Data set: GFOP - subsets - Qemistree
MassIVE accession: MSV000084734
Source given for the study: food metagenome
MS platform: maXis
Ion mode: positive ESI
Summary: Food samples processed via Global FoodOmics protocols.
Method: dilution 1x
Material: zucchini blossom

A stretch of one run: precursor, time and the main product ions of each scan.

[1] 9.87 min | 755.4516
#m/z  intensità
184.074  999
185.077  38
277.181  27
335.186  25
373.202  25
629.442  420
630.445  158
631.448  38
752.525  21
755.452  407

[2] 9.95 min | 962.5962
#m/z  intensità
335.259  22
337.276  32
338.282  12
681.346  53
682.356  15
683.364  70
684.370  33
799.541  16
833.479  15
962.594  999

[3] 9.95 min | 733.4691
#m/z  intensità
137.060  255
231.176  97
249.186  230
277.181  999
278.184  191
313.275  128
589.450  900
590.453  482
595.472  93
607.462  102

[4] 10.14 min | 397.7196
#m/z  intensità
142.997  694
189.008  728
228.942  999
294.994  669
379.314  966

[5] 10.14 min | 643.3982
#m/z  intensità
148.998  328
167.008  58
387.165  56
443.251  64
495.408  102
517.389  999
518.395  358
519.398  116
535.393  139
643.400  761

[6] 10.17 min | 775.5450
#m/z  intensità
184.075  999
185.078  40
261.223  34
335.260  168
336.263  36
613.487  30

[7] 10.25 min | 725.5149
#m/z  intensità
148.998  212
184.074  999
337.277  91
597.488  79
599.506  552
600.511  264
601.521  238
602.525  73
723.496  80
725.514  80

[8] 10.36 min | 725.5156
#m/z  intensità
148.998  163
184.075  999
585.494  129
599.507  388
600.511  203
601.521  175
722.560  298
723.500  110
723.562  168
725.513  90

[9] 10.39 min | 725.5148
#m/z  intensità
148.998  260
184.074  999
337.274  113
585.493  140
597.490  94
599.506  590
600.509  243
601.521  209
723.499  103
725.515  116

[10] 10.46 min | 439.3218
#m/z  intensità
98.986  64
141.010  49
173.023  999
174.026  121
439.323  165

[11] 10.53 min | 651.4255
#m/z  intensità
135.119  107
153.126  170
183.042  116
231.160  176
239.237  64
287.185  78
313.276  91
525.418  999
526.420  403
527.422  73

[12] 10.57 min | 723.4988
#m/z  intensità
148.999  999
184.075  336
575.508  292
577.524  180
597.491  501
598.493  236
599.506  406
600.513  199
601.523  260
723.499  693

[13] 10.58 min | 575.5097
#m/z  intensità
95.086  177
109.101  136
123.114  97
135.120  129
137.134  93
239.240  173
263.240  116
310.314  109
573.495  82
575.509  999

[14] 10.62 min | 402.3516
#m/z  intensità
121.065  60
136.053  315
137.060  999
138.068  429
150.068  94
163.077  108
177.092  668
178.096  88
191.108  78
402.352  498

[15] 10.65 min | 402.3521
#m/z  intensità
136.052  338
137.060  999
138.067  466
150.068  134
151.075  52
163.076  75
177.092  721
178.097  96
191.108  60
402.353  541

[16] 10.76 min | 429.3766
#m/z  intensità
149.097  152
163.114  148
165.093  999
166.095  131
175.113  69
177.093  216
191.109  189
205.125  201
219.140  105
429.378  162

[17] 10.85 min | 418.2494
#m/z  intensità
123.081  48
135.082  40
150.069  271
151.076  999
152.081  172
177.093  77
191.108  276
192.111  31
205.122  43
416.369  361

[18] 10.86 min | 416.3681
#m/z  intensità
122.073  34
123.081  44
150.068  290
151.076  999
152.082  143
163.077  40
177.093  73
191.108  209
192.112  30
416.368  348

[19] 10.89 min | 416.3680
#m/z  intensità
122.073  33
123.081  34
150.069  253
151.076  999
152.081  143
177.092  62
191.108  201
192.111  28
205.124  30
416.368  257

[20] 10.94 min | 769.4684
#m/z  intensità
148.998  69
184.075  122
277.182  69
337.170  57
599.505  53
643.460  999
644.463  379
645.466  171
661.465  78
769.467  872

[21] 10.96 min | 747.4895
#m/z  intensità
148.999  546
249.187  284
277.182  999
278.185  245
575.509  519
576.510  262
589.451  965
590.455  438
621.485  362
745.487  320

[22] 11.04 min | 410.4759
#m/z  intensità
71.088  9
128.144  14
156.139  74
157.144  15
186.225  10
242.284  9
324.328  11
408.347  8
408.424  308
410.476  999

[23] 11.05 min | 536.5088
#m/z  intensità
94.066  21
250.256  73
256.268  42
262.256  999
263.258  206
264.266  29
280.266  195
281.270  43
282.283  35
518.499  52

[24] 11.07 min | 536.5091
#m/z  intensità
94.066  24
250.256  78
256.266  42
262.255  999
263.259  185
264.263  31
280.266  223
281.267  41
282.280  26
518.501  36

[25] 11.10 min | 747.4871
#m/z  intensità
148.999  681
183.039  149
277.183  610
575.508  999
576.512  443
589.448  380
601.526  209
621.484  321
745.480  339
747.498  159

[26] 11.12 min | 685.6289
#m/z  intensità
105.069  74
384.330  597
385.331  150
386.344  999
387.347  198
401.356  202
403.372  174
513.259  79
667.622  214
668.622  125

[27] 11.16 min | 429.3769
#m/z  intensità
149.097  89
163.113  105
164.085  156
165.092  999
166.096  102
177.093  131
191.108  113
205.124  150
219.140  63
429.377  107

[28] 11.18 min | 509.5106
#m/z  intensità
226.220  61
253.266  208
254.250  999
255.254  193
271.278  210
281.298  160
282.281  958
283.285  333
299.308  140
310.314  117

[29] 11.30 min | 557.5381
#m/z  intensità
254.287  93
266.287  552
267.291  101
272.261  168
284.298  720
285.302  137
520.514  129
538.526  999
539.528  332
540.532  62

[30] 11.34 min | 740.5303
#m/z  intensità
263.242  93
306.283  69
337.277  96
599.510  999
600.512  460
601.519  101
611.436  119
613.491  72
737.440  63
738.449  53

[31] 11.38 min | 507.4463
#m/z  intensità
107.087  490
109.103  710
119.087  668
121.102  636
135.118  700
145.104  623
149.136  496
153.059  522
401.420  999
402.422  769

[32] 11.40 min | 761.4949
#m/z  intensità
184.074  156
277.182  434
337.158  170
339.166  215
575.509  999
576.519  276
589.451  510
590.458  159
635.473  442
636.479  155

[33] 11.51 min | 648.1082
#m/z  intensità
157.100  26
331.216  29
337.106  63
438.296  30
438.805  30
467.318  55
505.341  28
632.102  29
646.506  33
648.111  999

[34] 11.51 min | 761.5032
#m/z  intensità
249.189  234
277.182  999
337.173  200
339.166  313
575.510  729
576.508  205
577.528  195
589.453  984
590.461  416
635.483  196

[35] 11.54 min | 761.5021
#m/z  intensità
164.011  231
277.183  999
278.186  233
338.169  190
339.169  317
575.510  659
576.511  308
589.452  840
590.458  450
635.491  358

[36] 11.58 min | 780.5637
#m/z  intensità
125.000  28
184.075  999
185.079  56
277.180  24
589.452  24
657.479  222
658.480  62
780.562  91

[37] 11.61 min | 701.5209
#m/z  intensità
95.087  43
183.045  79
239.240  78
263.240  50
313.277  92
337.278  64
575.510  999
576.513  425
577.523  157
698.456  39

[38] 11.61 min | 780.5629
#m/z  intensità
184.076  999
185.078  40
277.185  20
657.475  174
658.481  55
675.486  22
780.565  104

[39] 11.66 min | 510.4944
#m/z  intensità
86.098  144
124.114  159
132.103  199
133.110  38
146.117  39
492.558  42
508.587  999

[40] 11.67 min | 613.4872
#m/z  intensità
335.268  52
611.395  82
613.487  999

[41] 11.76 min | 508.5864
#m/z  intensità
492.543  32
492.570  47
506.576  35
508.586  999

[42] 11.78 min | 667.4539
#m/z  intensità
87.048  27
149.001  47
409.269  43
467.805  26
496.337  39
510.331  33
539.412  64
621.425  45
665.431  51
667.458  999

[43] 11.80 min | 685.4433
#m/z  intensità
683.956  14
685.281  19
685.443  999

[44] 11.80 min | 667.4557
#m/z  intensità
148.999  105
440.212  85
495.271  124
496.272  175
551.336  59
552.335  160
553.327  44
608.402  130
665.418  61
667.456  999

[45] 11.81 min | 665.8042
#m/z  intensità
439.212  375
440.211  110
495.272  999
496.275  326
551.334  862
552.339  298
553.337  73
607.396  514
608.401  212
663.461  259

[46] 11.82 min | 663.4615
#m/z  intensità
383.147  56
439.209  335
440.211  81
495.272  999
496.276  349
551.334  890
552.338  350
607.397  584
608.402  268
663.461  245

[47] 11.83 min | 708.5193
#m/z  intensità
439.206  132
495.271  648
496.275  176
551.336  814
552.338  325
607.398  999
608.401  422
663.461  988
664.463  427
665.464  114

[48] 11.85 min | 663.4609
#m/z  intensità
439.209  305
440.212  82
495.272  999
496.276  288
497.275  54
551.335  763
552.338  300
607.398  455
608.401  209
663.462  181

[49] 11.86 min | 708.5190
#m/z  intensità
439.210  73
495.272  608
496.275  175
551.334  794
552.338  339
607.398  999
608.402  419
663.462  829
664.463  438
665.462  107

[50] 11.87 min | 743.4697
#m/z  intensità
148.999  999
167.010  90
465.244  188
551.333  63
595.479  271
596.485  126
617.461  818
618.464  350
619.466  76
743.471  876

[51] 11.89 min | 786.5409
#m/z  intensità
123.092  127
124.088  999
125.084  615
495.268  88
551.333  121
552.336  59
607.399  181
663.464  147
664.466  92
783.485  88

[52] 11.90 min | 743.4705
#m/z  intensità
135.118  53
148.999  999
167.009  80
465.243  178
595.478  312
596.482  138
617.460  832
618.464  375
619.469  78
743.470  900

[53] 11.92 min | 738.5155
#m/z  intensità
148.999  866
167.011  72
261.224  73
304.267  69
335.262  63
465.243  187
595.476  824
596.480  270
617.460  999
618.463  89

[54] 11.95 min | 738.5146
#m/z  intensità
121.103  77
148.999  822
167.010  56
261.223  58
335.263  68
465.241  176
595.477  815
596.482  244
617.460  999
618.460  83

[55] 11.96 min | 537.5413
#m/z  intensità
145.103  21
281.298  121
282.283  999
283.286  207
284.288  30
299.309  202
300.311  56
535.331  41
537.544  42

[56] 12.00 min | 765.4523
#m/z  intensità
101.072  173
170.982  57
323.197  149
335.263  58
465.243  73
487.228  141
595.476  405
596.481  170
763.498  56
765.451  999

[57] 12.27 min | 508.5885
#m/z  intensità
492.558  49
506.564  67
508.586  999

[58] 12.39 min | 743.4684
#m/z  intensità
121.102  44
148.998  999
167.008  96
465.242  167
595.476  265
596.480  123
617.458  753
618.462  336
619.464  68
743.468  774

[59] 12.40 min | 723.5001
#m/z  intensità
148.999  999
335.260  107
575.508  270
576.513  132
595.478  666
596.481  305
597.490  595
598.492  222
599.502  119
723.499  782

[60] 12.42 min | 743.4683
#m/z  intensità
148.999  999
167.009  85
465.241  170
466.245  47
595.476  283
596.481  126
617.459  767
618.461  336
619.464  72
743.468  879

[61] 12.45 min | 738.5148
#m/z  intensità
121.103  106
148.999  964
167.009  128
304.266  64
465.240  138
595.477  717
596.483  243
617.460  999
618.464  88
635.469  59

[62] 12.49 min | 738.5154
#m/z  intensità
121.103  66
135.119  56
148.999  958
167.007  76
261.223  73
465.241  180
595.476  663
596.481  229
617.458  999
618.459  114

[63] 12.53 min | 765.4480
#m/z  intensità
170.980  54
323.199  189
324.203  38
335.262  34
465.242  137
487.225  160
488.229  47
595.478  155
596.475  52
765.451  999

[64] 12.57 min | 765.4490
#m/z  intensità
170.982  48
323.198  130
335.257  35
465.241  123
487.222  163
488.231  30
576.526  24
595.471  235
596.475  64
765.448  999

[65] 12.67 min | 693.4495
#m/z  intensità
148.998  999
167.012  89
465.247  135
545.456  270
546.461  122
567.439  610
568.448  335
569.455  90
571.479  196
693.451  849

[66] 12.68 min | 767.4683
#m/z  intensità
323.196  110
325.216  68
465.238  76
487.223  104
489.236  76
595.481  103
597.492  405
598.495  160
765.443  248
767.463  999

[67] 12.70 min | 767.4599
#m/z  intensità
323.196  101
325.211  62
465.238  59
487.218  80
489.232  76
595.476  62
597.490  392
598.497  149
765.445  174
767.463  999

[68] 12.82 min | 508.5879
#m/z  intensità
317.553  55
506.567  52
508.584  999

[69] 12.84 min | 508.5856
#m/z  intensità
506.572  41
508.582  999
